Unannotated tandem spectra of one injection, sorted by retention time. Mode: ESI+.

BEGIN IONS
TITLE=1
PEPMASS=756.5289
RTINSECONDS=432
81.026 38
99.072 42
115.088 33
115.108 30
117.087 57
175.127 33
214.156 59
233.174 34
244.172 32
247.825 37
248.168 31
267.177 59
305.869 40
325.217 39
325.891 43
344.904 43
371.237 32
380.247 51
389.260 31
409.769 44
438.292 71
445.231 35
467.308 67
496.333 50
496.833 53
505.329 34
525.859 29
554.366 44
584.891 29
737.499 32
753.585 54
753.636 59
754.047 119
754.549 34
754.592 46
756.530 999
END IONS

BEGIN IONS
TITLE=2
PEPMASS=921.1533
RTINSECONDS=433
81.027 192
99.078 253
101.090 276
115.068 287
117.088 647
157.105 278
159.136 203
175.130 464
186.124 999
206.141 231
215.142 419
233.175 554
244.166 885
264.181 231
273.189 494
291.218 367
302.210 561
302.704 198
331.227 466
331.731 203
360.252 272
389.254 375
418.285 185
447.292 604
505.336 565
561.374 183
563.380 708
621.422 483
679.460 622
680.459 225
735.494 185
737.500 559
738.492 175
795.540 576
853.583 319
911.628 455
END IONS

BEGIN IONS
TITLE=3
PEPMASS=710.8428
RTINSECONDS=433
87.034 44
115.071 96
117.088 86
137.104 107
153.134 37
166.125 146
175.132 83
186.125 68
195.150 94
195.804 42
206.142 59
233.176 131
234.169 40
235.166 86
255.152 38
279.198 38
285.244 48
331.227 86
337.902 44
349.256 37
350.263 50
365.055 39
365.137 999
366.138 293
367.142 107
369.277 45
389.254 38
398.777 41
493.438 41
503.326 42
535.240 39
563.376 70
679.458 40
707.473 94
707.581 71
708.648 57
END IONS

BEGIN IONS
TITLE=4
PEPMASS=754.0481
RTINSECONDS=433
81.026 643
99.074 390
101.086 483
117.090 500
157.097 432
157.119 372
173.152 542
175.132 754
176.789 356
186.124 457
195.142 313
214.150 432
215.150 999
233.172 601
243.172 322
273.192 347
302.209 364
317.895 601
337.106 474
337.238 322
351.232 305
364.261 305
380.245 322
389.256 626
409.263 542
447.288 652
503.322 432
505.360 347
506.336 356
525.845 364
617.443 313
631.917 305
633.678 330
699.504 305
737.522 381
754.048 948
END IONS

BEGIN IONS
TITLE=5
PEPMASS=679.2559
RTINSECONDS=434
337.105 416
338.108 116
365.135 999
366.139 265
367.140 45
677.482 23
END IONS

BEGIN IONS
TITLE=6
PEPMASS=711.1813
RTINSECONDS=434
99.075 103
108.082 244
115.070 72
117.084 107
118.090 85
137.127 95
157.102 140
157.117 140
166.126 221
175.126 151
186.124 178
195.137 99
196.131 68
215.158 155
233.168 134
259.848 72
260.173 68
262.192 91
315.132 72
365.135 999
366.139 421
367.143 114
447.294 138
456.309 112
482.236 66
505.338 112
554.372 70
563.374 99
575.516 76
707.495 217
707.570 76
708.483 89
708.546 81
709.536 66
709.591 112
709.637 72
END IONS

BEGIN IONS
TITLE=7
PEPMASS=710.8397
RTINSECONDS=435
99.074 35
101.092 61
108.082 102
115.072 80
117.088 51
137.103 94
157.119 43
166.126 142
175.132 129
186.124 105
195.147 145
195.806 74
204.159 33
215.146 100
224.169 62
233.174 66
253.842 51
291.214 67
301.198 32
303.218 32
356.925 34
365.137 999
366.139 236
367.147 43
447.295 38
505.337 37
506.351 31
563.363 40
599.447 33
622.414 34
680.473 43
707.498 37
707.529 37
707.581 107
707.677 32
708.581 37
END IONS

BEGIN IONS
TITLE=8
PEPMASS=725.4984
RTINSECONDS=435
99.075 133
101.093 92
137.104 92
156.071 89
175.134 94
176.144 89
186.123 100
228.813 89
233.174 183
251.042 111
261.135 89
315.219 100
349.256 153
365.132 100
438.290 153
439.203 103
444.025 89
445.285 108
467.352 117
473.287 97
495.268 105
496.355 92
551.330 286
552.319 114
607.390 330
608.407 183
663.462 555
664.449 358
665.467 114
679.464 97
685.433 133
685.481 139
715.531 114
720.490 105
725.501 999
END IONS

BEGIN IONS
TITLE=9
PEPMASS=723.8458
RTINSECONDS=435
108.084 173
155.080 167
163.064 184
175.089 190
194.107 184
211.102 179
233.175 201
235.156 184
247.049 223
283.185 218
305.877 195
325.214 179
357.202 173
438.290 273
447.302 218
473.282 273
489.122 279
495.264 184
497.327 195
523.867 167
551.339 167
551.386 229
552.328 296
553.336 296
577.070 162
607.397 285
615.922 229
618.882 173
643.322 201
663.447 999
664.427 184
664.467 301
665.419 162
665.466 218
683.023 240
720.843 179
END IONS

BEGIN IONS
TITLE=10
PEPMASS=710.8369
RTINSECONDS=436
81.028 41
87.040 105
99.077 78
108.081 78
117.088 148
137.107 90
166.126 188
175.131 174
177.118 38
186.122 44
195.806 100
196.142 49
206.143 59
215.142 67
233.176 98
235.161 57
244.167 62
253.846 37
259.850 55
273.189 100
291.219 48
337.231 39
365.136 999
366.140 344
367.140 140
389.251 35
447.294 81
456.323 43
505.336 54
515.368 37
621.424 38
707.394 37
707.494 71
707.560 40
708.458 42
708.609 48
END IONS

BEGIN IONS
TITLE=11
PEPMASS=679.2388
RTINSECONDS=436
185.118 24
337.105 476
338.108 60
339.109 22
365.136 999
365.765 21
366.141 217
367.142 32
END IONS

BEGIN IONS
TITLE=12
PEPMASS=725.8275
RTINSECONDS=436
75.037 75
155.076 147
157.121 116
175.133 93
193.766 91
194.104 88
204.151 72
213.785 77
215.169 88
232.801 79
233.172 177
247.049 75
271.834 91
325.280 79
331.221 82
349.272 84
466.903 79
474.782 77
495.263 193
502.743 77
505.349 119
525.863 112
551.329 165
583.900 98
608.397 193
641.426 79
649.231 75
663.459 391
664.471 130
713.919 72
725.829 999
END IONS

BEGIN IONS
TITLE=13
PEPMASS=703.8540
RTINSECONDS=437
87.039 118
99.078 107
108.079 46
115.073 71
116.966 41
117.087 339
135.102 51
137.103 267
138.970 45
151.149 41
166.126 81
175.130 302
213.186 49
233.179 203
262.185 71
277.223 43
291.185 58
291.216 87
291.246 71
329.192 52
365.138 999
366.147 120
367.150 63
367.270 43
381.207 43
397.353 43
425.305 49
474.347 43
509.027 57
531.250 46
600.437 49
619.845 43
657.358 48
679.099 43
699.417 49
701.304 49
END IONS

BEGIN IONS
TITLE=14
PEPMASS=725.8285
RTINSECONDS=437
99.076 152
117.086 145
120.039 66
137.109 126
157.120 85
161.083 85
175.136 164
177.166 68
181.095 73
209.039 70
213.793 79
228.146 81
233.175 75
233.790 77
244.163 70
291.175 85
325.219 92
337.105 87
344.901 70
438.788 75
439.213 70
456.313 98
467.306 92
525.350 68
551.315 92
563.386 70
564.393 75
579.555 70
607.386 122
608.402 92
663.455 433
664.457 192
665.478 73
708.268 75
724.182 154
725.825 999
END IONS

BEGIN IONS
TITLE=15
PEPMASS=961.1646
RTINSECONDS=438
99.075 56
117.081 28
157.097 32
157.117 41
176.000 25
177.039 25
203.087 32
215.157 29
217.176 27
219.150 33
236.986 29
255.232 29
357.752 59
360.071 29
411.131 35
438.043 25
445.334 40
447.295 44
454.806 27
506.354 25
556.555 27
571.409 26
679.461 36
726.241 40
782.927 26
938.649 35
952.456 28
957.628 35
957.683 70
958.190 96
958.643 46
958.686 62
959.077 44
959.197 27
959.645 331
961.168 999
END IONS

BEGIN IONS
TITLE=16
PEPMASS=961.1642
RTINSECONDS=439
87.037 25
99.079 23
108.082 22
143.101 25
159.122 22
175.135 65
206.136 58
215.144 34
239.094 23
240.989 26
289.150 29
355.057 31
389.289 22
400.805 27
563.363 25
620.417 25
621.412 30
663.466 22
737.503 28
738.505 36
823.526 27
853.573 24
911.573 22
952.852 27
953.817 23
954.828 34
957.167 26
957.732 38
958.203 69
958.535 22
958.635 30
958.691 112
958.984 24
959.167 22
959.655 190
961.169 999
END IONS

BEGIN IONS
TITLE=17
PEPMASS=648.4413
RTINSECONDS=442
108.085 21
117.087 28
337.105 999
338.106 145
648.441 370
END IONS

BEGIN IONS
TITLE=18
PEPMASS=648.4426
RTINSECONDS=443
175.129 33
213.784 26
337.105 999
338.108 155
648.441 231
END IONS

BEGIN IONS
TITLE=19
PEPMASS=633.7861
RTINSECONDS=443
81.027 250
87.040 219
99.069 153
101.090 262
108.085 348
115.074 127
117.086 999
137.103 357
157.117 225
166.125 515
175.132 544
176.137 150
186.128 268
195.149 196
195.802 167
206.142 135
215.147 181
224.169 130
233.178 438
262.189 144
265.244 115
272.177 239
273.187 227
281.069 124
291.215 138
301.196 179
365.142 155
387.239 132
389.253 147
447.296 210
448.297 112
505.320 150
506.338 112
514.369 141
563.368 222
621.413 204
END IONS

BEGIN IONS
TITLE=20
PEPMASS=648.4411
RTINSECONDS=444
99.076 30
117.088 28
175.129 35
291.218 27
337.104 999
338.107 137
339.112 22
648.441 410
END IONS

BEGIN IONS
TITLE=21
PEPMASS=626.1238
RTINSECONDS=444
87.038 25
99.077 38
108.082 63
115.073 53
117.087 91
137.100 43
159.135 21
175.133 50
195.151 22
212.914 24
227.926 23
233.175 60
245.937 50
246.918 22
247.934 28
289.939 22
393.970 21
394.971 37
395.968 22
413.974 34
476.993 21
541.012 65
622.029 178
623.032 999
624.030 182
END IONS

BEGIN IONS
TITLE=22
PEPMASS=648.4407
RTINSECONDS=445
117.087 27
157.124 21
267.177 21
337.105 999
338.110 109
648.442 407
END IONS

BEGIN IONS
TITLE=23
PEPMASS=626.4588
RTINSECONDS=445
99.078 41
108.082 46
117.087 147
137.105 50
166.124 41
167.934 27
175.133 133
233.176 78
243.935 25
245.930 37
246.919 27
270.929 25
288.931 23
291.224 29
291.939 26
292.936 24
309.941 30
329.962 20
331.954 21
393.966 23
414.977 30
456.990 24
476.996 33
477.990 26
478.992 33
540.000 33
541.005 64
542.016 33
559.017 31
622.028 37
623.031 999
624.031 241
END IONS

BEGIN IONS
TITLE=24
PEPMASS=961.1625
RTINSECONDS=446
272.028 8
293.078 8
330.198 8
339.232 11
368.232 10
378.742 11
387.255 8
389.248 12
413.924 8
415.241 12
440.002 11
505.341 11
563.371 15
592.435 17
619.403 14
621.420 18
635.057 10
679.451 10
689.862 9
698.369 13
797.548 11
815.569 9
854.604 9
902.694 10
911.434 9
911.610 12
912.651 8
931.350 9
957.689 9
957.736 9
958.193 47
958.692 15
959.183 33
959.246 8
959.656 11
961.164 999
END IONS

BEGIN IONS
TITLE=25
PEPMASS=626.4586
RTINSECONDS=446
87.038 33
97.062 21
99.076 38
101.091 37
108.082 96
115.071 59
117.086 118
137.100 39
166.126 44
175.131 130
182.967 22
204.149 37
212.910 33
233.172 39
241.944 23
243.938 37
245.936 58
247.942 27
265.951 23
270.935 35
274.934 23
287.939 21
291.216 24
309.949 26
331.948 26
332.953 24
415.973 22
457.981 31
477.000 41
478.990 21
483.343 24
541.009 133
542.004 26
622.032 62
623.031 999
624.038 205
END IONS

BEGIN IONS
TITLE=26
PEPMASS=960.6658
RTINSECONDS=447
99.076 20
113.060 11
132.983 12
151.064 10
256.167 11
264.189 11
287.084 10
299.179 11
302.217 9
333.693 11
418.834 9
447.294 11
448.313 9
503.139 9
506.349 9
551.302 9
563.337 9
579.506 9
621.422 16
622.439 10
664.982 10
737.505 22
787.291 14
795.515 11
848.850 10
853.578 13
930.304 10
935.084 9
940.602 10
951.387 12
956.393 10
957.385 9
958.006 10
958.187 34
958.696 34
960.665 999
END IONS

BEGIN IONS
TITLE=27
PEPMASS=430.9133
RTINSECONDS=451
80.942 54
90.971 307
95.079 102
102.088 64
131.054 93
158.959 368
189.006 74
216.117 86
216.922 80
219.056 58
223.007 70
226.949 999
227.965 90
239.019 70
258.172 67
258.900 70
272.923 54
292.059 58
294.943 163
311.295 138
312.295 58
319.938 64
323.041 58
327.163 64
344.075 67
345.985 109
362.937 70
366.156 54
386.887 58
401.836 58
429.210 54
END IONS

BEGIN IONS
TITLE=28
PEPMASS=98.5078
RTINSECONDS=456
86.999 999
90.945 102
91.997 82
95.009 58
96.004 435
97.004 121
END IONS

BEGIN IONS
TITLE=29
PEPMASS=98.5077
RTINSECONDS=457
86.999 999
87.073 57
88.000 52
90.942 143
96.006 719
END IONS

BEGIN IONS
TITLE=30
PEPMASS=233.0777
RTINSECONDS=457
88.963 43
105.026 151
106.031 33
131.965 43
146.971 41
150.930 55
151.933 33
163.026 49
164.961 47
167.906 55
168.928 59
171.078 41
179.001 43
190.001 45
190.952 45
191.009 41
192.836 55
197.012 104
201.928 51
201.944 55
209.056 161
209.962 65
211.946 43
215.016 35
218.064 37
226.951 45
228.961 39
230.286 55
233.078 999
END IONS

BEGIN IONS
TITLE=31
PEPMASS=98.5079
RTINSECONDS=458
77.991 73
87.000 999
87.999 186
90.935 97
96.004 475
96.986 94
97.007 94
END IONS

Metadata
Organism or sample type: Homo sapiens
Acquired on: maXis
Clinical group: healthy
Material: skin
Study: DrugMetabolism
